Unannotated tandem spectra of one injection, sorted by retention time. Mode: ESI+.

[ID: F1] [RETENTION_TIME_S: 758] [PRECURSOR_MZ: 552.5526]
m/z (Th) & rel. int. \\
250.2580 & 23 \\
262.2617 & 100 \\
263.2663 & 30 \\
264.2802 & 21 \\
266.2953 & 16 \\
271.2830 & 16 \\
272.2661 & 23 \\
282.2869 & 34 \\
538.5390 & 18 \\
550.6476 & 24 \\

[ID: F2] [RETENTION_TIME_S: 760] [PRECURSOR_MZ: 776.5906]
m/z (Th) & rel. int. \\
121.1055 & 17 \\
146.9890 & 19 \\
161.1419 & 12 \\
184.0821 & 60 \\
307.3158 & 14 \\
385.2916 & 100 \\
386.2906 & 35 \\
392.3070 & 25 \\
591.5559 & 13 \\
637.5889 & 22 \\

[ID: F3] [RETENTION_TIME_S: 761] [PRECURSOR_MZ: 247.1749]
m/z (Th) & rel. int. \\
81.0572 & 12 \\
107.0617 & 18 \\
124.0895 & 100 \\
147.1140 & 10 \\
148.0930 & 49 \\
148.1189 & 13 \\
149.0983 & 10 \\
157.9765 & 10 \\
166.1010 & 9 \\
204.1370 & 11 \\

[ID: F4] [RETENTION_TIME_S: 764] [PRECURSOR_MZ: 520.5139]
m/z (Th) & rel. int. \\
59.9460 & 11 \\
169.0279 & 13 \\
173.1333 & 9 \\
184.0771 & 11 \\
252.2735 & 15 \\
264.2716 & 100 \\
264.3039 & 14 \\
265.2725 & 28 \\
282.2814 & 12 \\
517.4521 & 12 \\

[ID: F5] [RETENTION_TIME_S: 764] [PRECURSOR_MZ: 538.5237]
m/z (Th) & rel. int. \\
252.2715 & 11 \\
264.2719 & 100 \\
265.2737 & 16 \\
282.2821 & 18 \\
283.2857 & 4 \\

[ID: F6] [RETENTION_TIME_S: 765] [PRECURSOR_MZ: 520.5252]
m/z (Th) & rel. int. \\
252.2757 & 11 \\
264.2769 & 100 \\
265.2805 & 16 \\
282.2879 & 15 \\

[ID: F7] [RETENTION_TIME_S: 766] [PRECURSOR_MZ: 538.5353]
m/z (Th) & rel. int. \\
252.2765 & 12 \\
264.2776 & 100 \\
265.2804 & 20 \\
282.2883 & 15 \\

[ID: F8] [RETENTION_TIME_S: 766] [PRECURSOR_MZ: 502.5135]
m/z (Th) & rel. int. \\
131.0888 & 12 \\
141.0628 & 12 \\
141.9945 & 13 \\
231.1349 & 11 \\
264.2764 & 100 \\
265.2808 & 25 \\
331.3075 & 12 \\
427.2996 & 11 \\
447.3937 & 12 \\
500.3882 & 11 \\

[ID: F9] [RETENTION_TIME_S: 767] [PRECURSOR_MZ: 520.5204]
m/z (Th) & rel. int. \\
252.2735 & 12 \\
264.2739 & 100 \\
265.2768 & 20 \\
282.2836 & 18 \\

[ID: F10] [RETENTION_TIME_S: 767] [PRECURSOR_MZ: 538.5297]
m/z (Th) & rel. int. \\
252.2736 & 11 \\
264.2751 & 100 \\
265.2772 & 19 \\
282.2849 & 17 \\

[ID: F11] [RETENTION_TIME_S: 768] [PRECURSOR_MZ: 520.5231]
m/z (Th) & rel. int. \\
252.2747 & 14 \\
264.2753 & 100 \\
265.2779 & 24 \\
282.2852 & 17 \\

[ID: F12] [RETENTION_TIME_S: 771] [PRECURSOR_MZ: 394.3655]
m/z (Th) & rel. int. \\
101.0756 & 15 \\
133.9725 & 15 \\
134.1046 & 26 \\
175.0022 & 15 \\
201.0308 & 15 \\
264.2809 & 19 \\
300.0797 & 16 \\
322.2657 & 14 \\
355.1789 & 18 \\
394.3665 & 100 \\

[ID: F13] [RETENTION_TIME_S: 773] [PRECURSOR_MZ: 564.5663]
m/z (Th) & rel. int. \\
109.1078 & 6 \\
236.2500 & 8 \\
250.2662 & 34 \\
252.2808 & 9 \\
262.2671 & 100 \\
263.2697 & 30 \\
264.2823 & 60 \\
265.2870 & 10 \\
280.2798 & 18 \\
282.2951 & 15 \\

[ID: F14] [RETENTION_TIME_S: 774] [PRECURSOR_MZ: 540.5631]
m/z (Th) & rel. int. \\
252.2830 & 12 \\
256.2782 & 38 \\
264.2823 & 100 \\
265.2855 & 21 \\
266.3002 & 26 \\
282.2942 & 17 \\
284.3100 & 35 \\
285.3131 & 9 \\
522.5540 & 46 \\
523.5556 & 18 \\

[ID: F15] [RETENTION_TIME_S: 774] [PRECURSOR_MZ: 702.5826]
m/z (Th) & rel. int. \\
265.2686 & 18 \\
266.2723 & 16 \\
279.2793 & 16 \\
313.2915 & 14 \\
314.2971 & 19 \\
339.3066 & 100 \\
340.3147 & 26 \\
364.2800 & 31 \\
589.3281 & 13 \\
645.3933 & 24 \\

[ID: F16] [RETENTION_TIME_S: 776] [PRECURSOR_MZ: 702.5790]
m/z (Th) & rel. int. \\
109.1072 & 22 \\
140.1188 & 11 \\
175.1584 & 11 \\
266.2982 & 22 \\
279.2813 & 11 \\
313.2902 & 27 \\
339.2104 & 12 \\
339.3086 & 100 \\
340.3151 & 20 \\
364.2816 & 18 \\

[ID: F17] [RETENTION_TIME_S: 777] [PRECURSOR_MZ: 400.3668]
m/z (Th) & rel. int. \\
184.0554 & 8 \\
189.9546 & 7 \\
214.1739 & 7 \\
229.2102 & 10 \\
318.9946 & 7 \\
355.1972 & 8 \\
385.3438 & 9 \\
393.9842 & 7 \\
398.3125 & 7 \\
400.3686 & 100 \\

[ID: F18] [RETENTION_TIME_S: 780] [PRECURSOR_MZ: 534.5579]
m/z (Th) & rel. int. \\
151.1801 & 11 \\
252.2834 & 11 \\
252.3058 & 9 \\
264.2843 & 100 \\
265.2841 & 15 \\
278.2978 & 14 \\
279.3126 & 9 \\
282.2935 & 15 \\
285.8150 & 10 \\
446.4080 & 12 \\

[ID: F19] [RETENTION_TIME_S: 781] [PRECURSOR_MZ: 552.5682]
m/z (Th) & rel. int. \\
250.2701 & 10 \\
252.2850 & 16 \\
264.2850 & 100 \\
265.2871 & 22 \\
266.2933 & 4 \\
278.3006 & 9 \\
282.2965 & 17 \\
283.3002 & 4 \\
534.5583 & 6 \\

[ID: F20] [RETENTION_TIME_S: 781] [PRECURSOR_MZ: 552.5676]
m/z (Th) & rel. int. \\
250.2669 & 5 \\
252.2826 & 10 \\
264.2846 & 100 \\
265.2881 & 19 \\
266.2910 & 4 \\
278.3025 & 6 \\
282.2960 & 18 \\

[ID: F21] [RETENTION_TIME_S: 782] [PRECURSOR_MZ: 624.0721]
m/z (Th) & rel. int. \\
456.0157 & 4 \\
478.0206 & 4 \\
540.0392 & 12 \\
558.0493 & 5 \\
622.0679 & 100 \\

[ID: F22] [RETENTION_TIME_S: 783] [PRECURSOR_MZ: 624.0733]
m/z (Th) & rel. int. \\
393.9966 & 5 \\
476.0244 & 4 \\
478.0208 & 5 \\
540.0401 & 13 \\
558.0518 & 4 \\
622.0690 & 100 \\

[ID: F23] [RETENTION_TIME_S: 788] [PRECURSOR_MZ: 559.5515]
m/z (Th) & rel. int. \\
125.1357 & 5 \\
205.2269 & 5 \\
392.2568 & 5 \\
425.1516 & 5 \\
513.4139 & 4 \\
557.3204 & 5 \\
557.4075 & 4 \\
557.4565 & 5 \\
557.5287 & 9 \\
559.5504 & 100 \\

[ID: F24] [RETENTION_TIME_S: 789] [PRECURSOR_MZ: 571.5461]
m/z (Th) & rel. int. \\
138.1437 & 11 \\
266.3028 & 10 \\
269.3185 & 12 \\
282.2973 & 10 \\
300.3090 & 25 \\
301.3106 & 11 \\
357.2071 & 12 \\
529.0814 & 11 \\
569.4717 & 11 \\
571.5449 & 100 \\

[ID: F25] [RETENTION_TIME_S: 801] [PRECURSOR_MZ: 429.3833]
m/z (Th) & rel. int. \\
149.0947 & 43 \\
161.0058 & 36 \\
164.1181 & 42 \\
165.0949 & 100 \\
175.1168 & 35 \\
187.1106 & 37 \\
205.1243 & 74 \\
276.7566 & 41 \\
367.8914 & 43 \\
427.3113 & 37 \\

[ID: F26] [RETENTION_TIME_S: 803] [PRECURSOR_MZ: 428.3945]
m/z (Th) & rel. int. \\
149.0966 & 10 \\
158.9620 & 7 \\
164.1195 & 6 \\
165.0906 & 25 \\
205.1284 & 7 \\
219.1425 & 8 \\
231.1796 & 6 \\
238.2110 & 6 \\
426.2991 & 7 \\
428.3950 & 100 \\

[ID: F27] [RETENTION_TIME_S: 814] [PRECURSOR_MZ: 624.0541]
m/z (Th) & rel. int. \\
393.9851 & 5 \\
478.0044 & 4 \\
540.0269 & 12 \\
558.0333 & 6 \\
622.0516 & 100 \\

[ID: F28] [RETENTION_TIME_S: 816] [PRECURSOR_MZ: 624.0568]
m/z (Th) & rel. int. \\
476.0118 & 4 \\
478.0085 & 7 \\
540.0277 & 13 \\
558.0336 & 7 \\
622.0521 & 100 \\

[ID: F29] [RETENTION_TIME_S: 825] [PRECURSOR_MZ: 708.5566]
m/z (Th) & rel. int. \\
439.2378 & 12 \\
440.2414 & 16 \\
495.2963 & 100 \\
496.3019 & 39 \\
551.3624 & 88 \\
552.3659 & 46 \\
607.4264 & 59 \\
608.4303 & 41 \\
663.4903 & 52 \\
664.4977 & 51 \\

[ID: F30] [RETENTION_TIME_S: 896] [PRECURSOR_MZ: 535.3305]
m/z (Th) & rel. int. \\
146.9664 & 15 \\
163.0045 & 17 \\
218.0953 & 19 \\
260.0037 & 15 \\
314.1514 & 20 \\
369.2037 & 14 \\
379.0773 & 15 \\
468.8487 & 15 \\
533.3256 & 17 \\
535.3282 & 100 \\

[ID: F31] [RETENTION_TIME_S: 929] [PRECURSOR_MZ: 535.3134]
m/z (Th) & rel. int. \\
114.8625 & 11 \\
159.9651 & 12 \\
170.0550 & 14 \\
192.1072 & 12 \\
233.0668 & 13 \\
301.1262 & 10 \\
308.9845 & 12 \\
393.9525 & 16 \\
396.2418 & 10 \\
535.3135 & 100 \\

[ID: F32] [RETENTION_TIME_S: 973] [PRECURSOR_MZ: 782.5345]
m/z (Th) & rel. int. \\
146.9758 & 100 \\
184.0654 & 17 \\
239.2269 & 10 \\
577.4955 & 18 \\
578.4991 & 17 \\
599.4772 & 45 \\
600.4822 & 25 \\
723.4624 & 56 \\
724.4657 & 28 \\
782.5352 & 62 \\

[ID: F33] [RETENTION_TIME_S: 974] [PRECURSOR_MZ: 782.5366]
m/z (Th) & rel. int. \\
146.9762 & 100 \\
184.0670 & 12 \\
577.4960 & 27 \\
578.4999 & 16 \\
599.4763 & 59 \\
600.4791 & 22 \\
723.4631 & 57 \\
724.4670 & 25 \\
725.4707 & 6 \\
782.5341 & 85 \\

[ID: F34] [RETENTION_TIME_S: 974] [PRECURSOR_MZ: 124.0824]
m/z (Th) & rel. int. \\
61.0391 & 8 \\
66.9254 & 7 \\
96.0643 & 7 \\
106.0608 & 16 \\
107.0547 & 22 \\
107.1094 & 7 \\
108.0613 & 9 \\
109.0696 & 7 \\
117.8949 & 7 \\
124.0816 & 100 \\

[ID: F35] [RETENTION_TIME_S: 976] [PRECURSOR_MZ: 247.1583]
m/z (Th) & rel. int. \\
107.0561 & 11 \\
124.0827 & 100 \\
125.0858 & 10 \\
148.0819 & 39 \\
149.0848 & 5 \\
165.1080 & 15 \\

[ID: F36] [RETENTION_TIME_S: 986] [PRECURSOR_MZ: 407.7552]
m/z (Th) & rel. int. \\
124.9988 & 60 \\
163.0158 & 72 \\
165.0386 & 35 \\
214.9378 & 21 \\
331.1512 & 30 \\
333.1546 & 35 \\
335.1642 & 75 \\
337.1810 & 96 \\
353.1738 & 31 \\
355.1915 & 100 \\

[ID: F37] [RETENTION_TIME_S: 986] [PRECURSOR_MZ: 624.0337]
m/z (Th) & rel. int. \\
475.9936 & 5 \\
477.9874 & 7 \\
540.0059 & 14 \\
558.0150 & 5 \\
622.0289 & 100 \\

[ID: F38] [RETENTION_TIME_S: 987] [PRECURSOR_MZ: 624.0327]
m/z (Th) & rel. int. \\
477.9876 & 5 \\
540.0047 & 12 \\
558.0150 & 4 \\
622.0289 & 100 \\

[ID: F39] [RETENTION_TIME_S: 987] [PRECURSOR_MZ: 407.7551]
m/z (Th) & rel. int. \\
125.0005 & 61 \\
163.0163 & 95 \\
166.0648 & 32 \\
184.0716 & 48 \\
327.1595 & 32 \\
335.1655 & 100 \\
337.1826 & 64 \\
353.1756 & 46 \\
355.1957 & 79 \\
356.1970 & 33 \\

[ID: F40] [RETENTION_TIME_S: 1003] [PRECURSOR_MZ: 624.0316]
m/z (Th) & rel. int. \\
477.9876 & 5 \\
540.0043 & 13 \\
622.0289 & 100 \\

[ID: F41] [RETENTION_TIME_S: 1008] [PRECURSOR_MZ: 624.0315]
m/z (Th) & rel. int. \\
477.9868 & 5 \\
540.0038 & 11 \\
622.0280 & 100 \\

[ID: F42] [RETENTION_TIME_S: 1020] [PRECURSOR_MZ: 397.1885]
m/z (Th) & rel. int. \\
115.9591 & 100 \\
133.9699 & 33 \\
229.9192 & 14 \\
243.9343 & 14 \\
246.9226 & 13 \\
247.9294 & 27 \\
309.9474 & 14 \\
311.9425 & 20 \\
373.9569 & 22 \\
393.9667 & 28 \\

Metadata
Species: Homo sapiens
Acquired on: maXis
Study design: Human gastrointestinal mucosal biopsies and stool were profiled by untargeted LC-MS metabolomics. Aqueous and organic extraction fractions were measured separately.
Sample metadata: method: organic extract, maXis; material: gastrointestinal mucosal biopsy or stool
Project: Human dataset
